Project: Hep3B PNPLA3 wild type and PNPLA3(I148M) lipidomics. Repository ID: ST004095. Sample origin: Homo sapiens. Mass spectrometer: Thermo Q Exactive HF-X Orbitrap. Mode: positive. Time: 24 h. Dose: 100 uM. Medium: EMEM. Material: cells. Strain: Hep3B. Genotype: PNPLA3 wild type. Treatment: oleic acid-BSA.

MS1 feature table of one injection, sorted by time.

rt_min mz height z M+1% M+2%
4.00 737.609 7.7e5 - - -
4.00 395.256 6.8e5 1 24 -
4.00 742.564 6.8e5 - - -
4.02 452.394 3.0e6 1 33 -
4.02 504.306 1.6e6 1 24 -
4.02 341.305 1.1e6 1 18 -
4.02 457.349 6.5e5 1 26 -
4.04 550.387 7.3e6 1 32 -
4.06 352.246 6.3e5 1 19 -
4.08 391.341 1.1e6 1 24 -
4.09 408.368 2.2e6 1 23 5
4.13 508.340 1.4e6 1 31 -
4.17 364.342 9.0e5 1 25 -
4.46 228.196 1.5e6 1 14 -
4.46 226.180 1.2e6 1 13 -
4.46 431.384 1.0e6 1 24 -
4.48 430.364 2.5e6 1 28 5
4.48 408.308 1.1e6 1 23 -
4.68 508.376 1.3e6 1 30 -
4.86 628.195 1.5e6 1 62 39
4.89 510.392 1.5e6 1 29 -
4.92 538.387 2.3e6 1 29 5
4.94 430.364 1.6e6 1 24 5
4.94 228.196 1.5e6 1 16 -
4.95 244.191 8.2e5 1 13 -
5.07 745.657 4.4e6 1 41 -
5.07 725.688 7.0e5 - - -
5.12 747.681 8.0e5 1 31 -
5.20 429.210 7.0e5 1 26 -
5.26 284.295 2.0e6 1 20 -
5.41 723.601 7.5e6 1 48 12
5.41 739.574 1.9e6 1 50 18
5.41 746.659 1.8e6 1 26 -
5.41 704.633 1.1e6 1 21 -
5.41 352.246 6.5e5 1 20 -
5.42 546.353 7.8e5 1 29 -
5.42 327.227 7.6e5 1 23 -
5.42 288.922 6.3e5 - - -
5.50 746.672 1.4e6 1 54 20
5.56 436.342 7.0e6 1 30 5
5.56 435.321 5.4e6 - - -
5.56 450.357 2.1e6 - - -
5.62 868.645 8.2e5 2 83 -
5.64 451.361 6.9e5 1 22 -
5.67 490.389 6.2e5 1 43 -
5.67 438.319 6.2e5 1 27 -
5.68 464.337 3.5e6 1 29 6
5.68 520.436 1.4e6 1 39 8
5.68 408.311 8.2e5 1 32 -
5.70 209.081 3.9e6 1 13 -
5.70 787.569 6.4e5 1 50 19
5.72 819.517 5.6e6 1 52 21
5.72 279.159 3.2e6 1 21 -
5.73 436.325 1.5e6 1 15 -
5.73 464.373 8.0e5 - - -
5.88 393.298 1.7e6 1 25 -
5.95 578.418 1.2e6 1 34 -
6.00 552.402 1.5e6 1 37 6
6.14 745.657 6.9e6 1 44 -
6.14 665.598 1.9e6 1 46 12
6.14 739.574 8.6e5 1 49 20
6.14 759.672 7.8e5 - - -
6.14 760.691 6.8e5 1 55 16
6.16 724.604 3.0e6 1 26 5
6.16 683.608 1.6e6 1 50 14
6.16 747.678 9.0e5 1 33 -
6.20 723.601 6.3e6 - - -
6.20 703.628 4.5e6 1 33 8
6.20 699.604 1.4e6 1 52 -
6.20 718.646 1.2e6 1 50 -
6.22 725.688 1.7e6 1 51 13
6.22 926.688 1.1e6 2 89 -
6.22 790.589 7.2e5 1 50 -
6.22 623.803 6.8e5 3 118 -
6.25 367.336 1.2e6 1 31 -
6.32 401.341 1.0e6 1 24 -
6.37 702.214 2.2e6 1 66 48
6.37 955.709 8.6e5 2 112 -
6.37 643.151 6.9e5 3 128 -
6.37 729.225 6.5e5 1 62 42
6.43 615.487 9.1e5 - - -
6.43 527.435 7.4e5 - - -
6.43 703.540 6.2e5 - - -
6.47 739.574 1.1e6 1 44 -
6.48 724.604 3.7e6 - - -
6.50 614.484 2.4e6 - - -
6.51 984.730 8.3e5 2 118 -
6.53 662.498 7.3e5 3 116 -
6.57 703.628 5.3e6 - - -
6.57 482.405 1.8e6 - - -
6.57 312.326 1.3e6 1 20 -
6.58 658.510 2.1e6 - - -
6.60 570.458 2.7e6 1 34 8
6.60 526.431 2.5e6 - - -
6.60 702.537 1.5e6 - - -
6.60 747.677 9.2e5 - - -
6.62 745.657 8.2e6 1 42 -
6.62 725.608 1.0e6 1 21 -
6.62 759.672 1.0e6 - - -
6.63 723.601 7.7e6 - - -
6.63 725.688 1.7e6 1 46 12
6.63 704.634 1.6e6 - - -
6.66 681.845 8.5e5 3 123 -
6.66 1013.751 6.8e5 2 131 -
6.71 494.361 1.3e6 1 28 -
6.80 701.193 8.3e5 3 137 -
6.85 859.606 8.0e5 1 64 -
6.86 463.353 1.2e6 1 32 6
6.89 482.324 8.7e5 - - -
6.91 538.423 1.3e6 1 29 -
6.95 720.543 7.1e5 3 141 -
7.01 464.374 1.0e6 1 36 -
7.01 760.692 7.7e5 - - -
7.03 419.316 4.8e6 - - -
7.03 441.298 4.5e6 1 29 6
7.03 457.271 1.1e6 1 36 -
7.06 729.650 1.5e6 1 53 -
7.07 665.598 2.8e6 1 45 13
7.07 683.608 2.5e6 1 46 -
7.07 699.604 1.8e6 1 52 -
7.07 420.319 1.4e6 1 15 -
7.07 352.246 6.4e5 1 21 -
7.09 718.646 1.7e6 1 51 14
7.09 406.329 6.2e5 1 25 -
7.12 739.887 6.2e5 3 137 -
7.15 747.678 9.0e5 - - -
7.22 338.342 2.6e6 1 26 -
7.22 492.403 1.3e6 1 33 -
7.22 360.324 8.8e5 1 25 -
7.24 470.421 1.8e6 1 30 -
7.24 270.243 6.3e5 1 15 -
7.34 647.512 6.7e5 1 43 -
7.34 217.105 6.5e5 - - -
7.36 297.279 4.3e6 1 19 2
7.36 265.253 9.6e5 1 22 -
7.38 344.295 1.4e6 1 23 -
7.39 776.232 1.5e6 1 78 60
7.45 385.274 7.6e6 1 26 4
7.45 867.517 2.7e6 1 53 16
7.45 729.650 1.0e6 1 51 19
7.45 747.676 8.2e5 1 26 -
7.47 889.499 1.4e6 1 56 15
7.47 759.672 9.2e5 - - -
7.47 760.692 7.4e5 1 51 -
7.48 745.657 7.0e6 1 43 -
7.48 722.534 6.7e5 1 37 15
7.54 747.666 6.6e5 - - -
7.55 725.688 1.2e6 1 53 -
7.55 564.402 9.7e5 1 31 -
7.57 673.528 2.6e6 1 38 9
7.57 606.449 1.9e6 1 40 10
7.65 814.559 6.5e5 1 49 27
7.66 810.528 2.1e6 1 50 14
7.66 311.258 1.1e6 1 21 -
7.66 650.476 7.1e5 1 43 -
7.66 793.501 6.4e5 1 49 21
7.71 860.544 1.1e6 1 53 -
7.82 886.559 1.3e6 1 53 19
7.88 836.544 2.1e6 1 56 19
7.88 337.274 9.0e5 1 21 -
8.03 720.517 9.0e5 1 42 -
8.09 661.528 1.6e6 1 39 9
8.21 676.491 1.4e6 1 40 -
8.21 822.565 7.5e5 1 52 -
8.24 886.559 1.5e6 1 55 18
8.24 385.274 8.2e5 - - -
8.26 722.533 7.8e5 1 42 -
8.26 387.290 6.5e5 1 26 -
8.27 798.564 1.8e6 1 50 -
8.30 824.580 1.1e6 - - -
8.32 359.258 7.4e5 1 25 -
8.33 812.544 2.1e6 1 48 17
8.35 852.554 7.5e5 1 64 -
8.37 776.579 1.8e6 1 43 13
8.37 719.570 1.1e6 1 43 -
8.44 687.544 9.8e5 1 41 10
8.47 788.545 1.1e6 1 45 15
8.50 850.251 1.0e6 1 72 68
8.56 429.373 2.0e6 - - -
8.56 430.380 1.7e6 1 32 -
8.56 469.365 1.3e6 1 39 11
8.58 717.554 2.9e6 1 41 -
8.58 710.476 1.1e6 1 45 9
8.58 448.391 9.9e5 1 32 -
8.59 679.575 1.2e6 1 51 -
8.65 271.152 8.4e5 - - -
8.68 828.554 1.2e6 1 57 -
8.72 812.544 3.5e6 1 53 -
8.72 313.274 1.7e6 1 20 -
8.72 795.517 9.8e5 1 57 20
8.73 520.434 7.6e5 1 38 -
8.73 817.498 6.4e5 1 51 28
8.74 798.566 1.5e6 - - -
8.74 498.452 1.0e6 1 31 -
8.76 736.491 5.6e6 1 42 11
8.76 639.582 1.3e6 - - -
8.76 1022.662 1.0e6 1 52 23
8.78 874.544 9.8e5 1 45 26
8.78 597.488 8.1e5 1 44 -
8.78 638.628 6.1e5 - - -
